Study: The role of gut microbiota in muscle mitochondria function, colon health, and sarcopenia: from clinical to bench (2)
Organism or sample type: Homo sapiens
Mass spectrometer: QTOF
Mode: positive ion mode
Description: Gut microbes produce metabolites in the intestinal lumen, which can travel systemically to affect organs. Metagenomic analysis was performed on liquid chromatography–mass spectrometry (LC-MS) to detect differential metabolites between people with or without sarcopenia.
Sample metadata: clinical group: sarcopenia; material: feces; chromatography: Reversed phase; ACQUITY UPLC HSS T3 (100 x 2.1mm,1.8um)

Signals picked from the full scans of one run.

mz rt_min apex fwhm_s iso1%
187.064 7.73 2.9e2 7 -
461.272 7.74 5.2e2 3 -
130.159 7.76 4.3e2 38 -
569.309 7.77 4.3e2 3 -
411.249 7.79 6.7e2 2 -
406.295 7.79 6.6e2 2 -
389.269 7.79 3.1e2 2 -
519.328 7.80 3.2e2 3 -
365.352 7.82 5.8e2 5 -
445.302 7.82 4.8e2 2 -
440.276 7.82 3.9e2 5 -
99.980 7.82 3.3e2 8 -
337.235 7.83 1.1e3 8 -
137.060 7.84 4.6e2 3 -
293.175 7.84 4.3e2 3 -
82.998 7.84 3.1e2 8 -
375.177 7.85 1.1e3 3 -
307.189 7.85 3.0e2 4 -
429.201 7.86 9.9e2 3 -
303.309 7.87 5.2e2 7 -
186.119 7.89 2.2e2 3 -
251.200 7.90 7.1e2 25 -
445.303 7.90 6.6e2 3 -
89.060 7.90 3.0e2 18 -
513.354 7.91 6.4e2 4 -
517.385 7.92 4.2e2 3 -
240.987 7.92 4.0e2 24 -
453.167 7.95 1.1e3 3 -
119.085 7.95 9.6e2 3 -
80.948 7.95 3.6e2 13 -
851.396 7.96 6.1e2 2 -
104.993 7.97 8.4e2 37 -
462.258 7.99 1.0e3 6 -
595.346 7.99 3.1e2 5 -
321.240 8.01 9.8e2 25 -
393.261 8.01 6.0e2 3 -
547.359 8.01 3.2e2 4 -
340.256 8.02 3.5e2 4 -
281.247 8.03 1.3e3 26 -
82.998 8.04 2.6e2 6 -
